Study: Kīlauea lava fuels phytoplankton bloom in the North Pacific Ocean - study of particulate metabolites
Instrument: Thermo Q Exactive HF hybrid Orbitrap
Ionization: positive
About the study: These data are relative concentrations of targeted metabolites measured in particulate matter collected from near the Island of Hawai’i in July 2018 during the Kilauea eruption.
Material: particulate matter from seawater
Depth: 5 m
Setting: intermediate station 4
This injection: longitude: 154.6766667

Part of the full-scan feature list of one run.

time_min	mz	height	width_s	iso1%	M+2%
6.67	197.020	3.6e4	4	-	-
6.68	280.158	3.7e5	3	10	-
6.68	400.158	5.4e4	2	-	-
6.68	141.983	5.2e4	6	-	-
6.68	111.522	4.8e4	5	-	-
6.68	124.045	4.1e4	5	-	-
6.68	343.212	1.4e5	3	26	-
6.68	434.275	7.7e4	4	-	-
6.68	168.010	7.2e4	391	-	-
6.70	111.021	5.6e5	3	-	-
6.70	340.260	4.2e4	2	-	-
6.70	156.991	2.4e5	4	-	-
6.70	167.107	7.1e4	4	-	-
6.70	173.576	4.0e4	3	-	-
6.71	205.086	1.3e5	3	-	-
6.71	149.096	3.9e4	6	-	-
6.71	185.117	3.9e4	4	-	-
6.72	156.991	2.4e5	3	-	-
6.72	117.028	4.1e4	3	-	-
6.72	373.222	3.8e4	3	-	-
6.73	260.186	4.6e4	3	-	-
6.74	188.563	1.8e5	2	-	-
6.74	426.241	5.0e4	2	-	-
6.74	209.201	4.7e4	33	-	-
6.75	197.020	3.9e4	7	-	-
6.75	288.217	7.5e4	3	-	-
6.75	228.159	4.5e4	3	-	-
6.75	281.138	4.2e4	3	-	-
6.76	426.270	3.4e5	3	24	-
6.76	431.225	1.2e5	3	24	-
6.76	424.317	5.5e4	7	-	-
6.76	257.138	3.9e4	3	-	-
6.76	409.243	5.3e4	2	-	-
6.77	108.023	3.5e4	6	-	-
6.77	141.983	5.4e4	5	-	-
6.78	156.991	2.4e5	1	-	-
6.78	111.021	5.1e5	5	-	-
6.78	222.629	5.5e4	3	-	-
6.78	102.026	4.8e4	6	-	-
6.80	181.048	1.0e5	68	-	-
6.80	156.991	2.2e5	1	-	-
6.80	183.989	5.6e4	27	-	-
6.80	125.045	3.9e4	11	-	-
6.81	231.143	3.6e4	3	-	-
6.81	188.563	2.2e5	5	-	-
6.81	214.986	4.0e4	11	-	-
6.82	120.024	1.0e5	43	-	-
6.82	420.296	8.7e4	3	25	-
6.82	276.989	4.3e4	80	-	-
6.83	111.522	5.6e4	13	-	-
6.83	102.026	4.5e4	2	-	-
6.83	197.020	3.5e4	2	-	-
6.83	95.050	4.2e5	15	-	-
6.83	156.991	2.5e5	2	-	-
6.83	209.077	1.0e5	10	-	-
6.83	338.090	4.0e4	26	-	-
6.83	180.574	3.5e4	28	-	-
6.84	307.118	7.9e5	3	17	-
6.84	141.983	6.0e4	5	-	-
6.84	99.014	3.8e4	3	-	-
6.84	102.092	7.6e4	3	-	-
6.85	216.096	9.6e4	11	-	-
6.86	111.020	5.7e5	1	-	-
6.86	151.005	3.8e4	11	-	-
6.86	260.149	3.5e4	36	-	-
6.87	156.991	2.3e5	2	-	-
6.87	197.020	4.5e4	3	-	-
6.87	167.548	8.7e4	22	-	-
6.88	188.563	2.9e5	7	-	-
6.88	102.092	7.9e4	4	-	-
6.89	156.991	2.3e5	2	-	-
6.89	200.033	3.7e4	69	-	-
6.89	279.030	3.5e4	13	-	-
6.89	135.096	4.0e4	2	-	-
6.90	111.021	5.5e5	5	-	-
6.90	470.296	3.7e5	2	24	-
6.90	134.090	9.6e4	1	-	-
6.90	475.251	6.4e4	2	-	-
6.90	453.269	4.4e4	2	-	-
6.90	102.043	4.3e4	10	-	-
6.90	241.143	4.2e4	2	-	-
6.90	301.179	5.6e4	2	-	-
6.91	153.011	5.9e4	247	-	-
6.92	166.064	1.7e5	47	-	-
6.92	133.084	1.3e5	3	-	-
6.92	165.070	8.3e4	154	-	-
6.92	181.072	3.7e4	12	-	-
6.92	119.086	3.5e4	6	-	-
6.92	135.097	4.5e4	3	-	-
6.93	124.045	6.7e4	2	-	-
6.94	156.991	2.3e5	4	-	-
6.94	222.627	6.1e4	6	-	-
6.94	197.020	4.2e4	3	-	-
6.94	276.933	3.8e4	17	-	-
6.94	304.690	3.7e4	19	-	-
6.94	101.769	3.6e4	14	-	-
6.95	171.034	4.9e5	342	-	-
6.95	261.110	6.4e4	3	-	-
6.95	163.075	9.5e4	5	-	-
6.96	418.280	9.3e4	7	-	-
6.96	111.522	6.5e4	4	-	-
6.97	111.021	5.2e5	6	-	-
6.98	188.563	2.7e5	3	-	-
6.98	227.128	1.1e5	3	-	-
6.98	141.984	5.8e4	10	-	-
6.98	214.986	3.8e4	10	-	-
6.98	198.017	3.7e4	48	-	-
6.98	102.092	8.1e4	9	-	-
6.98	197.020	4.2e4	7	-	-
6.99	138.128	4.3e4	3	-	-
6.99	209.573	3.7e4	13	-	-
6.99	396.802	3.8e4	2	-	-
7.01	95.050	3.5e5	2	-	-
7.01	513.325	1.0e5	2	-	-
7.01	193.063	3.6e4	61	-	-
7.02	200.991	5.1e4	9	-	-
7.02	373.128	3.5e4	13	-	-
7.02	514.322	3.7e5	2	28	-
7.02	519.278	5.5e4	2	-	-
7.02	111.522	5.4e4	3	-	-
7.02	246.170	4.9e4	4	-	-
7.02	497.296	4.0e4	3	-	-
7.03	168.016	4.6e5	557	-	-
7.03	156.991	2.3e5	4	-	-
7.03	188.563	2.1e5	4	-	-
7.03	502.301	8.6e4	3	30	-
7.04	95.050	3.7e5	6	-	-
7.04	192.138	9.1e4	4	-	-
7.04	141.983	5.5e4	2	-	-
7.05	454.327	3.5e4	3	-	-
7.05	188.563	2.2e5	4	-	-
7.06	111.021	5.3e5	2	-	-
7.07	155.991	1.2e5	400	-	-
7.07	239.128	8.1e4	4	-	-
7.07	163.075	1.1e5	4	-	-
7.08	111.021	5.1e5	2	-	-
7.08	156.991	2.3e5	5	-	-
7.08	261.110	9.2e4	3	-	-
7.09	246.243	1.2e5	7	20	-
7.09	141.983	5.8e4	3	-	-
7.10	197.020	3.8e4	1	-	-
7.11	456.274	7.3e5	3	29	5
7.11	111.021	5.3e5	2	-	-
7.11	141.983	4.7e4	4	-	-
7.12	194.010	3.5e4	13	-	-
7.12	102.092	7.5e4	4	-	-
7.12	111.522	5.1e4	4	-	-
7.12	183.988	4.8e4	6	-	-
7.13	558.349	2.7e5	2	26	-
7.13	94.546	2.4e5	62	-	-
7.13	95.050	3.1e5	2	-	-
7.15	148.106	9.7e4	3	-	-
7.16	111.021	5.4e5	3	-	-
7.16	223.138	7.6e4	3	-	-
7.16	99.014	3.6e4	12	-	-
7.16	188.563	2.0e5	2	-	-
7.16	102.092	6.1e4	2	-	-
7.16	197.020	4.7e4	2	-	-
7.16	155.987	4.5e4	73	-	-
7.16	194.059	4.2e4	61	-	-
7.17	183.988	4.8e4	6	-	-
7.17	156.991	2.3e5	6	-	-
7.18	111.522	5.1e4	2	-	-
7.18	95.050	2.9e5	8	-	-
7.18	141.984	5.2e4	4	-	-
7.18	315.158	4.0e4	3	-	-
7.19	312.217	3.9e4	3	-	-
7.20	396.202	4.0e4	3	-	-
7.21	557.351	3.8e4	2	-	-
7.21	214.986	3.6e4	11	-	-
7.21	101.769	3.5e4	38	-	-
7.21	637.308	1.2e5	2	30	-
7.21	111.522	6.0e4	6	-	-
7.22	111.021	5.2e5	6	-	-
7.22	188.563	1.8e5	5	-	-
7.22	602.375	1.2e5	3	24	-
7.23	253.143	7.1e4	3	-	-
7.23	197.020	4.6e4	8	-	-
7.23	102.026	4.4e4	33	-	-
7.23	181.122	6.5e4	4	-	-
7.23	153.127	6.5e4	4	-	-
7.23	222.627	5.9e4	16	-	-
7.24	212.164	7.9e5	2	12	-
7.24	230.175	5.0e5	2	13	-
7.24	184.170	8.6e4	3	-	-
7.24	169.075	7.4e4	3	-	-
7.24	189.589	7.1e4	2	-	-
7.24	166.159	5.5e4	3	-	-
7.24	394.222	3.4e4	2	-	-
7.24	158.154	1.9e5	7	10	-
7.24	217.143	1.5e5	3	-	-
7.24	337.143	1.0e5	3	24	-
7.24	275.233	8.1e4	2	-	-
7.24	199.133	6.7e4	3	-	-
7.24	252.157	5.8e4	3	-	-
7.24	200.991	5.5e4	34	-	-
7.25	135.117	4.1e4	4	-	-
7.26	209.060	7.4e4	3	-	-
7.27	199.029	4.6e5	340	-	-
7.27	156.991	2.2e5	3	-	-
7.27	287.141	9.4e4	3	-	-
7.28	188.563	2.3e5	3	-	-
7.28	209.077	8.6e4	21	-	-
7.28	304.167	4.1e4	3	-	-
7.28	99.014	3.7e4	9	-	-
7.29	183.988	5.6e4	9	-	-
7.29	231.078	3.6e4	3	-	-
7.29	141.983	4.8e4	6	-	-
7.31	98.995	9.4e4	386	-	-
7.31	646.401	4.3e4	2	-	-
7.31	111.522	4.2e4	3	-	-
7.31	95.050	3.2e5	12	-	-
7.31	197.020	4.4e4	4	-	-
7.32	102.026	6.7e4	12	-	-
7.32	222.627	6.0e4	8	-	-
7.33	188.563	2.2e5	1	-	-
7.33	102.042	5.2e4	3	-	-
7.33	198.017	4.1e4	31	-	-
7.34	167.548	9.2e4	17	-	-
7.34	151.005	3.6e4	13	-	-
7.34	111.021	5.7e5	5	-	-
7.35	342.264	1.8e5	3	21	-
7.35	257.175	3.5e4	2	-	-
7.36	141.983	5.0e4	5	-	-
7.36	209.117	4.2e4	4	-	-
7.37	102.043	5.3e4	5	-	-
7.37	163.112	4.3e4	5	-	-
7.38	191.107	1.0e5	3	-	-
7.38	124.041	1.8e5	15	-	-
7.39	552.293	5.3e4	3	-	-
7.39	153.993	1.0e5	446	-	-
7.40	199.988	8.8e5	115	-	-
7.40	216.196	1.7e5	3	-	-
7.40	198.185	6.2e4	4	-	-
7.40	141.983	5.3e4	2	-	-
7.41	102.092	8.1e4	17	-	-
7.41	222.627	6.2e4	7	-	-
7.41	197.020	4.4e4	2	-	-
7.41	156.991	2.1e5	10	-	-
7.41	183.034	3.6e4	91	-	-
7.42	111.021	5.3e5	5	-	-
7.42	188.563	2.1e5	4	-	-
7.42	223.012	3.6e4	104	-	-
7.42	152.995	3.1e5	484	-	-
7.44	167.143	1.1e5	3	-	-
7.44	185.154	1.0e5	2	-	-
7.44	95.546	3.9e4	103	-	-
7.44	149.132	4.9e4	3	-	-
7.45	300.106	4.5e4	22	-	-
7.45	111.021	5.0e5	2	-	-
7.45	271.154	3.6e4	3	-	-
7.46	156.991	2.2e5	1	-	-
7.46	228.232	3.6e4	45	-	-
7.46	218.157	5.8e4	13	-	-
7.46	306.173	5.0e4	2	-	-
7.47	102.092	6.6e4	1	-	-
7.47	207.138	3.7e4	3	-	-
7.47	297.147	3.6e4	3	-	-
7.48	199.566	7.6e4	18	-	-
7.48	260.113	1.4e5	28	-	-
7.49	111.021	5.1e5	3	-	-
7.49	95.050	2.8e5	5	-	-
7.50	149.023	2.8e5	5	-	-
7.50	102.092	6.6e4	3	-	-
7.50	183.988	5.1e4	11	-	-
7.51	220.079	1.3e5	21	-	-
7.51	295.150	8.8e4	30	-	-
7.51	126.005	7.6e4	39	-	-
7.52	95.044	3.2e5	96	-	-
7.52	434.238	5.2e4	2	-	-
7.52	439.194	4.7e4	3	-	-
7.52	468.343	3.7e4	2	-	-
7.52	150.027	3.6e4	9	-	-
7.53	141.983	5.2e4	9	-	-
7.53	197.020	4.4e4	8	-	-
7.54	286.157	6.7e4	3	-	-
7.56	102.043	4.5e4	10	-	-
7.56	330.180	4.3e4	4	-	-
7.57	95.050	2.4e5	7	-	-
7.58	111.021	5.5e5	6	-	-
7.58	197.020	4.0e4	3	-	-
7.59	156.991	2.0e5	1	-	-
7.59	329.174	5.4e4	3	-	-
7.60	188.563	1.9e5	4	-	-
7.60	484.269	4.7e5	3	28	6
7.62	102.092	7.1e4	6	-	-
7.63	222.627	5.9e4	9	-	-
7.63	150.996	4.4e4	208	-	-
7.63	202.216	8.0e4	26	-	-
7.64	247.246	3.5e5	22	-	-
7.64	188.563	1.9e5	2	-	-
7.64	522.990	3.9e4	2	-	-
7.65	156.991	2.2e5	5	-	-
7.65	111.522	5.7e4	24	-	-
7.66	267.159	4.1e5	3	15	-
7.66	249.148	1.6e5	2	18	-
7.66	330.227	8.5e4	3	-	-
7.66	285.170	6.5e4	2	-	-
7.66	307.151	5.1e4	2	-	-
7.66	221.153	3.7e4	4	-	-
7.66	94.546	2.2e5	62	-	-
7.66	214.180	8.8e4	7	-	-
7.66	125.045	4.3e4	7	-	-
7.66	137.060	4.1e4	3	-	-
7.67	198.185	7.9e4	4	-	-
7.68	146.039	1.3e5	422	-	-
7.68	188.563	1.9e5	2	-	-
7.68	104.009	5.1e4	56	-	-
7.68	183.988	4.6e4	12	-	-
7.69	197.154	4.5e4	6	-	-
7.69	166.991	5.7e4	217	-	-
7.70	489.242	4.1e4	2	-	-
7.70	102.092	7.4e4	6	-	-
7.72	156.991	2.1e5	2	-	-
7.72	181.048	1.3e5	52	-	-
7.73	102.092	8.3e4	2	-	-
7.73	111.521	4.0e4	7	-	-
7.73	90.507	3.7e4	3	-	-
7.74	124.042	1.3e5	2	-	-
7.74	102.026	4.6e4	28	-	-
7.75	141.984	5.7e4	18	-	-
7.75	111.021	5.2e5	2	-	-
7.75	188.563	3.7e5	7	-	-
7.75	180.073	2.2e5	10	14	-
7.75	262.049	5.0e4	7	-	-
7.75	358.175	4.2e4	3	-	-
7.75	209.573	4.0e4	17	-	-
7.75	176.554	3.7e4	8	-	-
7.76	208.575	6.7e5	9	16	-
7.76	196.048	3.6e5	8	15	-
7.76	95.050	2.9e5	8	-	-
7.76	156.991	2.5e5	6	-	-
7.76	380.095	8.7e4	4	-	-
7.76	190.058	5.9e4	5	-	-
7.76	372.063	5.5e4	6	-	-
7.76	214.986	4.4e4	35	-	-
7.76	319.054	2.5e5	11	13	-
7.76	113.036	1.2e5	117	-	-
7.77	370.066	1.5e5	9	-	-
7.77	189.060	1.4e5	9	16	-
7.77	167.548	1.3e5	3	18	-
7.77	274.090	9.7e4	4	32	-
7.77	181.072	4.0e4	6	-	-
7.77	348.274	3.7e4	4	-	-
7.79	111.522	4.9e4	10	-	-
7.79	197.020	4.7e4	7	-	-
7.79	167.548	8.2e4	6	28	-
7.81	188.563	2.3e5	3	-	-
7.81	102.092	7.4e4	4	-	-
7.81	185.154	3.6e4	5	-	-
7.82	357.168	5.7e4	3	-	-
7.82	197.020	4.9e4	2	-	-
7.82	309.131	1.0e5	3	-	-
7.82	276.015	6.7e4	9	-	-
7.83	274.993	8.4e4	366	-	-
7.83	304.175	6.9e4	3	-	-
7.83	251.201	5.3e4	5	-	-
7.83	95.050	2.7e5	4	-	-
7.84	111.021	5.0e5	6	-	-
7.84	222.628	6.2e4	6	-	-
7.85	102.027	8.1e4	2	-	-
7.85	416.267	4.5e4	3	-	-
7.85	122.537	3.9e4	6	-	-
7.86	183.988	5.0e4	8	-	-
7.86	188.563	2.1e5	2	-	-
7.86	290.269	5.8e4	10	-	-
7.87	156.991	2.2e5	12	-	-
7.87	169.009	6.8e4	58	-	-
7.88	225.055	6.2e4	3	-	-
7.88	149.023	2.3e5	27	-	-
7.88	124.043	1.4e5	1	-	-
7.88	214.986	3.9e4	10	-	-
7.89	198.017	4.0e4	21	-	-
7.89	101.769	3.6e4	7	-	-
7.89	262.238	9.3e4	13	-	-
7.90	188.563	1.9e5	2	-	-
7.90	265.104	1.6e5	3	-	-
7.90	197.020	4.5e4	7	-	-
7.90	546.327	3.8e4	3	-	-
7.91	103.032	1.8e5	53	-	-
7.91	99.014	3.8e4	7	-	-
7.92	151.148	4.9e4	4	-	-
7.93	272.186	5.0e5	3	16	-
7.93	300.217	2.2e5	3	17	-
7.93	195.138	1.4e5	3	-	-
7.93	244.227	6.9e4	19	-	-
7.93	277.141	6.5e4	3	-	-
7.93	109.102	5.5e4	7	-	-
7.93	111.520	4.4e4	7	-	-
7.93	208.596	9.2e4	3	-	-
7.93	102.092	7.5e4	11	-	-
7.94	167.999	1.6e5	413	-	-
7.94	111.538	5.3e4	36	-	-
7.94	218.157	4.3e4	29	-	-
7.94	95.049	2.0e5	2	-	-
7.94	183.988	4.0e4	4	-	-
7.95	103.038	9.5e4	139	-	-
7.95	317.211	4.5e4	4	-	-
7.95	348.202	4.5e4	3	-	-
7.95	353.157	3.8e4	2	-	-
